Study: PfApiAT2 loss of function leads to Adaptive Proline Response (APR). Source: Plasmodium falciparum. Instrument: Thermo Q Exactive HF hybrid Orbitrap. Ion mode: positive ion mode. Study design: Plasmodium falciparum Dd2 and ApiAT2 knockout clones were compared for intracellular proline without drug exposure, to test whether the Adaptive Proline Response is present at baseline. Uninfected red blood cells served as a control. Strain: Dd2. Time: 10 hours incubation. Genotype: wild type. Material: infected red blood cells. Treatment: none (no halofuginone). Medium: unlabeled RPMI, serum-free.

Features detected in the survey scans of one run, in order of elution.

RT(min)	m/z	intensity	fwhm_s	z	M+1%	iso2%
2.06	368.263	3.1e5	2	-	-	-
2.06	127.075	3.1e5	7	-	-	-
2.06	97.101	3.0e5	3	-	-	-
2.06	427.175	3.0e5	3	-	-	-
2.06	317.112	2.9e5	3	-	-	-
2.06	767.373	2.8e5	2	-	-	-
2.06	458.347	2.8e5	2	-	-	-
2.06	450.201	2.8e5	4	-	-	-
2.06	294.242	2.6e5	2	-	-	-
2.06	512.202	2.5e5	1	-	-	-
2.06	460.196	2.5e5	1	-	-	-
2.06	424.363	2.8e6	2	1	22	-
2.06	197.153	2.0e6	2	1	12	-
2.06	179.143	1.7e6	2	1	12	-
2.06	181.026	1.5e6	2	-	-	-
2.06	254.211	1.4e6	2	1	15	-
2.06	212.164	1.3e6	2	-	-	-
2.06	149.931	1.2e6	2	-	-	-
2.06	377.170	1.0e6	2	1	24	-
2.06	375.154	1.0e6	2	1	21	-
2.06	198.076	1.0e6	3	-	-	-
2.06	444.331	9.1e5	2	1	30	-
2.06	532.384	8.9e5	2	1	22	-
2.06	350.305	8.9e5	4	1	27	-
2.06	353.047	8.2e5	2	1	21	-
2.06	198.149	7.2e5	3	-	-	-
2.06	190.957	6.9e5	2	-	-	-
2.06	391.149	6.7e5	2	-	-	-
2.06	240.195	6.6e5	2	-	-	-
2.06	153.091	6.4e5	8	-	-	-
2.06	377.044	5.5e5	1	-	-	-
2.06	215.164	5.3e5	2	-	-	-
2.06	198.052	4.9e5	2	-	-	-
2.06	413.195	4.6e5	2	-	-	-
2.06	169.122	4.6e5	3	-	-	-
2.06	313.118	4.4e5	3	-	-	-
2.06	230.175	4.3e5	2	-	-	-
2.06	135.117	4.1e5	3	-	-	-
2.06	443.170	4.1e5	2	-	-	-
2.06	407.181	4.0e5	2	-	-	-
2.06	372.346	4.0e5	2	-	-	-
2.06	129.091	3.8e5	3	-	-	-
2.06	147.117	3.8e5	3	-	-	-
2.06	540.447	3.6e5	2	-	-	-
2.06	149.132	3.6e5	2	-	-	-
2.06	361.175	3.5e5	2	-	-	-
2.06	182.154	3.5e5	2	-	-	-
2.06	389.170	3.5e5	2	-	-	-
2.06	359.123	3.3e5	3	-	-	-
2.06	283.107	3.2e5	2	-	-	-
2.06	510.436	3.1e5	2	-	-	-
2.06	149.096	3.1e5	6	-	-	-
2.06	734.388	3.0e5	4	-	-	-
2.06	335.221	3.0e5	3	-	-	-
2.06	453.369	3.0e5	2	-	-	-
2.06	373.139	2.8e5	2	-	-	-
2.06	678.362	2.7e5	3	-	-	-
2.06	598.489	2.7e5	2	-	-	-
2.06	99.081	2.6e5	3	-	-	-
2.06	447.201	2.5e5	3	-	-	-
2.06	151.075	2.5e5	9	-	-	-
2.06	89.060	2.5e5	19	-	-	-
2.06	308.294	2.5e5	2	-	-	-
2.06	278.247	2.3e5	2	-	-	-
2.07	438.378	2.7e6	2	1	29	-
2.07	482.405	2.4e6	2	1	25	-
2.07	216.195	2.3e6	3	1	12	-
2.07	468.389	2.3e6	2	1	28	-
2.07	333.144	2.1e6	2	1	20	-
2.07	326.305	2.1e6	2	1	24	-
2.07	300.289	1.8e6	2	1	24	-
2.07	147.931	1.3e6	2	-	-	-
2.07	526.431	1.1e6	2	1	28	-
2.07	512.415	1.0e6	2	1	35	-
2.07	183.101	9.4e5	8	-	-	-
2.07	155.106	9.0e5	5	-	-	-
2.07	488.358	9.0e5	2	1	30	-
2.07	188.957	7.6e5	2	-	-	-
2.07	401.341	7.2e5	3	1	33	-
2.07	496.420	6.9e5	2	1	30	-
2.07	186.149	5.5e5	2	-	-	-
2.07	476.264	5.4e5	2	-	-	-
2.07	752.398	5.2e5	2	1	35	-
2.07	172.133	5.1e5	4	-	-	-
2.07	172.169	5.0e5	2	-	-	-
2.07	184.133	5.0e5	3	-	-	-
2.07	324.289	4.6e5	3	-	-	-
2.07	394.221	4.5e5	2	-	-	-
2.07	407.336	4.5e5	2	-	-	-
2.07	272.221	4.4e5	3	-	-	-
2.07	139.111	4.2e5	6	-	-	-
2.07	258.206	4.1e5	2	-	-	-
2.07	258.097	4.1e5	3	-	-	-
2.07	81.070	3.9e5	2	-	-	-
2.07	229.193	3.8e5	2	-	-	-
2.07	181.158	3.6e5	2	-	-	-
2.07	249.148	3.6e5	5	-	-	-
2.07	210.185	3.5e5	2	-	-	-
2.07	419.351	3.5e5	3	-	-	-
2.07	576.410	3.3e5	2	-	-	-
2.07	421.351	3.3e5	2	-	-	-
2.07	570.457	3.1e5	2	-	-	-
2.07	502.373	3.0e5	2	-	-	-
2.07	476.191	2.9e5	2	-	-	-
2.07	217.107	2.8e5	10	-	-	-
2.07	125.060	2.8e5	8	-	-	-
2.07	270.242	2.7e5	2	-	-	-
2.07	351.216	2.7e5	5	-	-	-
2.07	199.169	2.5e5	3	-	-	-
2.07	282.205	2.4e5	2	-	-	-
2.07	208.060	2.4e5	7	-	-	-
2.07	794.409	2.4e5	2	-	-	-
2.07	599.503	1.4e6	3	1	42	-
2.07	209.117	1.0e6	3	-	-	-
2.07	385.346	9.2e5	2	1	37	-
2.07	207.159	8.1e5	3	-	-	-
2.07	397.382	6.5e5	2	-	-	-
2.07	625.518	6.3e5	2	1	38	-
2.07	383.330	5.1e5	2	-	-	-
2.07	227.212	4.9e5	2	-	-	-
2.07	314.305	4.3e5	2	-	-	-
2.07	700.571	3.7e5	2	-	-	-
2.07	229.143	3.0e5	5	-	-	-
2.07	701.573	2.9e5	1	-	-	-
2.08	242.211	3.1e6	2	1	16	-
2.08	186.212	3.5e5	3	-	-	-
2.08	623.503	2.5e5	2	-	-	-
2.08	601.519	1.8e6	3	1	44	-
2.08	118.065	1.0e6	17	-	-	-
2.08	575.503	7.6e5	2	1	39	-
2.08	341.304	4.8e5	15	-	-	-
2.08	597.487	4.4e5	3	-	-	-
2.08	337.273	4.1e5	7	-	-	-
2.08	573.487	3.1e5	2	-	-	-
2.09	603.534	1.5e6	3	1	39	17
2.09	313.273	1.4e6	11	1	24	-
2.09	760.583	5.1e5	1	-	-	-
2.09	660.555	3.7e5	24	1	48	-
2.09	520.508	3.2e5	3	1	26	-
2.09	692.191	2.6e5	1	-	-	-
2.09	184.073	2.4e5	2	-	-	-
2.09	339.288	2.4e6	16	1	22	-
2.09	130.159	2.1e6	8	-	-	-
2.09	638.571	1.6e6	23	1	42	-
2.09	230.140	1.5e6	12	-	-	-
2.09	728.168	1.5e6	3	1	39	38
2.09	612.555	1.4e6	21	1	45	15
2.09	284.331	1.2e6	8	-	-	-
2.09	577.518	9.4e5	4	1	38	-
2.09	636.555	9.1e5	21	1	39	-
2.09	610.539	5.5e5	20	1	45	-
2.09	634.539	5.3e5	21	1	44	-
2.09	334.293	4.3e5	2	-	-	-
2.09	170.117	4.2e5	5	-	-	-
2.09	550.628	3.7e5	7	1	45	-
2.09	271.166	2.4e5	3	-	-	-
2.10	214.079	2.7e5	17	-	-	-
2.10	83.060	3.4e5	8	-	-	-
2.11	190.086	3.8e5	8	-	-	-
2.11	231.143	2.6e5	7	-	-	-
2.13	146.081	2.5e5	18	-	-	-
2.13	186.213	4.4e5	4	-	-	-
2.14	124.087	3.0e6	4	-	-	-
2.14	74.096	2.4e6	6	-	-	-
2.14	187.218	2.4e5	4	-	-	-
2.14	214.081	2.4e5	4	-	-	-
2.14	160.023	2.7e5	11	-	-	-
2.14	147.076	2.6e5	13	-	-	-
2.15	336.316	2.1e6	7	1	10	-
2.15	165.087	3.6e5	10	-	-	-
2.16	80.948	4.2e5	14	-	-	-
2.16	166.097	2.6e5	17	-	-	-
2.16	444.056	2.4e5	7	-	-	-
2.17	73.065	3.0e5	11	-	-	-
2.17	187.218	2.7e5	3	-	-	-
2.17	285.334	2.5e5	7	-	-	-
2.17	122.081	2.8e5	8	-	-	-
2.18	340.046	3.1e5	6	-	-	-
2.18	446.053	2.5e5	9	-	-	-
2.18	338.050	4.5e5	8	-	-	-
2.18	336.052	2.7e5	6	-	-	-
2.25	164.092	2.4e5	20	-	-	-
2.27	102.128	1.1e6	29	-	-	-
2.27	296.045	2.7e5	14	-	-	-
2.28	186.218	3.7e5	3	-	-	-
2.28	75.100	2.4e5	24	-	-	-
2.29	158.027	3.4e6	2	-	-	-
2.30	640.586	6.7e5	26	1	47	-
2.34	488.300	3.4e5	12	-	-	-
2.35	125.090	4.0e5	79	-	-	-
2.35	666.602	2.7e5	13	-	-	-
2.36	460.269	1.3e6	14	1	28	5
2.37	431.206	2.7e5	11	1	27	-
2.38	158.154	3.8e5	9	-	-	-
2.38	476.264	2.4e5	7	-	-	-
2.39	380.336	2.7e5	4	-	-	-
2.39	158.027	2.8e6	2	-	-	-
2.39	336.325	3.0e5	7	-	-	-
2.40	315.133	5.6e5	6	1	21	-
2.40	256.227	8.4e5	5	1	15	-
2.41	244.081	3.6e5	7	1	15	-
2.41	254.211	2.7e5	4	1	20	-
2.42	444.331	2.9e5	2	1	23	-
2.42	391.149	2.5e5	6	-	-	-
2.43	211.169	3.0e6	3	1	13	-
2.43	273.253	8.4e5	3	1	16	-
2.43	250.177	7.8e5	3	-	-	-
2.43	229.180	3.0e5	3	-	-	-
2.43	326.305	3.0e5	3	1	25	-
2.43	193.159	2.8e6	3	1	13	-
2.43	175.148	1.4e6	3	1	13	-
2.43	109.101	4.9e5	7	1	12	-
2.43	328.320	6.3e5	2	1	22	-
2.43	151.148	2.5e5	3	-	-	-
2.44	197.153	1.2e6	3	1	15	-
2.44	179.143	9.5e5	3	1	13	-
2.44	161.132	6.1e5	3	1	14	-
2.44	300.289	5.3e5	2	1	25	-
2.44	123.081	5.1e5	40	-	-	-
2.44	95.086	3.5e5	4	-	-	-
2.44	215.164	3.3e5	3	-	-	-
2.44	73.065	2.9e5	3	-	-	-
2.44	236.162	2.6e5	3	-	-	-
2.45	452.394	2.7e5	4	1	29	-
2.45	207.159	1.2e6	5	1	11	18
2.46	200.164	9.0e5	3	1	12	-
2.46	438.378	8.0e5	6	-	-	-
2.46	73.065	3.1e5	4	-	-	-
2.46	377.170	2.9e5	5	-	-	-
2.47	301.118	2.0e6	11	1	18	-
2.47	333.144	8.7e5	11	1	22	-
2.47	424.362	8.1e5	9	1	26	-
2.47	212.164	6.5e5	4	1	12	-
2.47	186.149	3.2e5	8	1	15	-
2.47	230.175	2.6e5	4	-	-	-
2.49	630.191	5.4e5	15	-	-	-
2.50	242.211	4.9e5	10	1	16	-
2.50	198.149	4.8e5	6	-	-	-
2.51	158.027	3.2e6	10	-	-	-
2.51	212.092	4.3e5	12	-	-	-
2.52	102.091	3.2e5	10	-	-	-
2.53	172.133	7.9e5	12	-	-	-
2.55	155.106	4.5e5	17	-	-	-
2.56	488.358	2.4e5	14	-	-	-
2.56	669.179	2.5e6	9	1	44	-
2.56	697.209	8.5e5	9	1	44	-
2.56	652.154	8.5e5	9	-	-	-
2.58	651.143	8.6e5	11	-	-	-
2.58	654.149	3.3e5	8	1	40	-
2.58	666.131	2.3e5	11	-	-	-
2.59	614.180	4.8e5	9	1	38	-
2.59	699.207	2.9e5	9	-	-	-
2.60	671.176	8.7e5	9	1	38	-
2.60	703.139	4.6e5	13	-	-	-
2.60	705.136	3.1e5	13	-	-	-
2.62	190.086	2.6e5	7	-	-	-
2.64	650.136	8.4e5	13	-	-	-
2.64	361.139	6.6e5	20	-	-	-
2.64	686.113	3.2e5	13	1	40	-
2.66	216.195	1.8e6	11	1	14	-
2.66	570.170	3.6e5	9	-	-	-
2.70	200.092	3.4e5	20	-	-	-
2.71	258.097	2.6e5	17	-	-	-
2.71	250.987	2.3e6	46	-	-	-
2.72	630.191	1.9e6	9	-	-	-
2.72	684.197	3.0e5	10	-	-	-
2.73	666.166	2.6e5	7	1	31	-
2.74	631.194	7.9e5	8	1	20	-
2.74	683.194	6.9e5	9	-	-	-
2.76	188.228	2.6e5	26	-	-	-
2.76	186.213	2.5e5	12	-	-	-
2.76	265.003	9.2e5	44	-	-	-
2.76	251.185	8.8e5	16	1	14	-
2.76	108.081	8.3e5	17	1	10	-
2.76	170.117	7.1e5	14	-	-	-
2.76	482.405	4.3e5	18	-	-	-
2.76	193.143	3.4e5	13	-	-	-
2.76	199.060	2.9e5	14	-	-	-
2.76	179.128	2.6e5	14	-	-	-
2.76	113.035	2.6e5	13	-	-	-
2.78	158.027	3.4e6	3	-	-	-
2.84	102.128	4.9e5	4	-	-	-
2.84	130.159	7.4e5	2	-	-	-
2.84	468.389	5.7e5	20	-	-	-
2.84	127.050	2.6e5	10	-	-	-
2.84	309.227	2.5e5	14	-	-	-
2.84	267.097	1.5e6	5	1	16	-
2.84	120.045	1.1e6	5	1	8	-
2.85	192.051	7.9e5	6	1	9	-
2.86	666.131	4.8e5	5	-	-	-
2.87	675.136	4.5e5	2	-	-	-
2.87	72.460	2.7e5	2	-	-	-
2.88	697.209	2.6e6	6	1	43	33
2.88	74.352	1.3e6	2	-	-	-
2.89	74.463	4.8e5	3	-	-	-
2.91	124.087	3.5e6	2	-	-	-
2.91	72.460	3.8e5	2	-	-	-
2.91	690.106	2.4e5	2	1	33	-
2.92	74.463	5.2e5	1	-	-	-
2.93	74.352	1.6e6	3	-	-	-
2.93	650.157	7.0e5	20	-	-	-
2.93	74.351	5.4e5	3	-	-	-
2.93	72.460	4.6e5	2	-	-	-
2.93	616.108	2.8e5	19	-	-	-
2.94	658.205	2.6e5	14	-	-	-
2.94	700.136	2.3e5	21	-	-	-
2.95	74.574	4.3e5	2	-	-	-
2.95	690.106	3.2e5	1	1	44	40
2.96	74.574	4.7e5	12	-	-	-
2.96	668.187	8.7e5	24	-	-	-
2.96	669.155	6.8e5	19	-	-	-
2.96	74.463	6.2e5	4	-	-	-
2.96	657.201	5.9e5	14	-	-	-
2.96	656.156	3.2e5	23	-	-	-
2.96	154.042	2.6e5	23	-	-	-
2.98	214.085	3.5e5	9	-	-	-
2.99	118.065	4.8e5	1	-	-	-
3.00	667.183	2.2e6	24	-	-	-
3.00	72.460	4.5e5	4	-	-	-
3.00	665.167	3.0e5	15	-	-	-
3.01	616.134	7.6e5	18	-	-	-
3.01	648.165	2.4e5	13	-	-	-
3.01	611.248	2.4e5	28	-	-	-
3.01	144.982	2.8e5	5	-	-	-
3.03	74.096	1.0e6	9	-	-	-
3.04	118.065	5.5e5	5	-	-	-
3.04	74.463	5.4e5	5	-	-	-
3.04	123.081	3.3e5	23	-	-	-
3.07	74.352	1.4e6	1	-	-	-
3.07	684.140	2.7e5	19	-	-	-
3.08	74.096	8.9e5	2	-	-	-
3.09	214.085	3.1e5	4	-	-	-
3.09	74.574	4.3e5	13	-	-	-
3.09	72.460	4.2e5	6	-	-	-
3.12	74.352	1.4e6	1	-	-	-
3.13	72.460	4.0e5	2	-	-	-
3.13	74.352	1.5e6	1	-	-	-
3.15	670.148	2.5e5	21	-	-	-
3.16	74.351	5.2e5	5	-	-	-
3.17	267.097	3.9e5	10	1	17	-
3.17	616.228	3.4e5	9	1	49	-
3.18	74.352	1.4e6	5	-	-	-
3.18	668.146	1.2e6	25	-	-	-
3.18	108.081	7.6e5	8	-	-	-
3.18	120.045	3.2e5	11	-	-	-
3.20	118.065	6.1e5	9	-	-	-
3.21	74.463	4.0e5	1	-	-	-
3.21	108.081	8.6e5	1	-	-	-
3.22	118.065	6.0e5	2	-	-	-
3.22	72.460	3.3e5	2	-	-	-
3.22	687.170	2.5e5	9	-	-	-
3.23	74.352	1.2e6	2	-	-	-
3.23	705.136	5.0e5	12	1	50	-
3.23	669.133	2.4e5	10	-	-	-
3.24	667.139	1.0e6	19	-	-	-
3.24	686.112	4.6e5	11	1	41	80
3.24	676.131	4.0e5	11	-	-	-
3.24	616.216	2.8e5	7	1	42	-
3.24	686.176	2.7e5	13	-	-	-
3.25	651.143	2.5e6	29	-	-	-
3.25	192.051	1.4e6	19	1	9	-
3.25	650.135	1.1e6	13	-	-	-
3.25	674.133	1.1e6	12	-	-	-
3.25	108.081	9.3e5	2	-	-	-
3.25	703.139	7.1e5	12	1	44	-
3.25	526.431	2.3e5	25	-	-	-
3.26	158.027	3.5e6	31	-	-	-
3.26	102.128	3.5e5	7	-	-	-
3.28	108.081	9.7e5	1	-	-	-
3.29	186.213	2.7e5	7	-	-	-
3.29	666.131	5.9e5	16	-	-	-
3.29	631.161	3.1e5	14	-	-	-
3.30	355.063	1.8e6	16	1	22	-
3.30	102.128	4.2e5	3	-	-	-
3.31	118.065	6.1e5	3	-	-	-
3.31	114.092	3.3e5	15	-	-	-
3.31	186.213	3.0e5	5	-	-	-
3.32	214.085	3.9e5	3	-	-	-
3.32	334.301	2.7e5	3	-	-	-
3.34	220.118	3.5e5	12	-	-	-
3.35	113.035	1.2e6	10	-	-	-
3.35	108.081	1.2e6	4	-	-	-
3.36	186.213	3.1e5	6	-	-	-
3.36	347.123	1.4e6	12	-	-	-
3.36	186.228	2.8e5	6	-	-	-
3.37	114.092	2.3e6	2	-	-	-
3.39	212.164	5.7e5	25	-	-	-
3.39	152.070	3.7e5	18	-	-	-
3.39	186.229	3.2e5	25	-	-	-
3.41	158.027	3.5e6	5	-	-	-
3.41	170.081	3.5e5	17	-	-	-
3.41	348.126	2.6e5	12	-	-	-
3.41	118.065	5.7e5	8	-	-	-
3.42	115.095	7.9e5	2	-	-	-
3.44	74.096	2.0e6	2	-	-	-
3.46	670.144	2.5e5	16	-	-	-
3.47	512.415	2.7e5	27	-	-	-
3.48	124.087	3.6e6	1	-	-	-
3.51	108.081	1.4e6	2	-	-	-
3.51	144.065	4.6e5	15	-	-	-
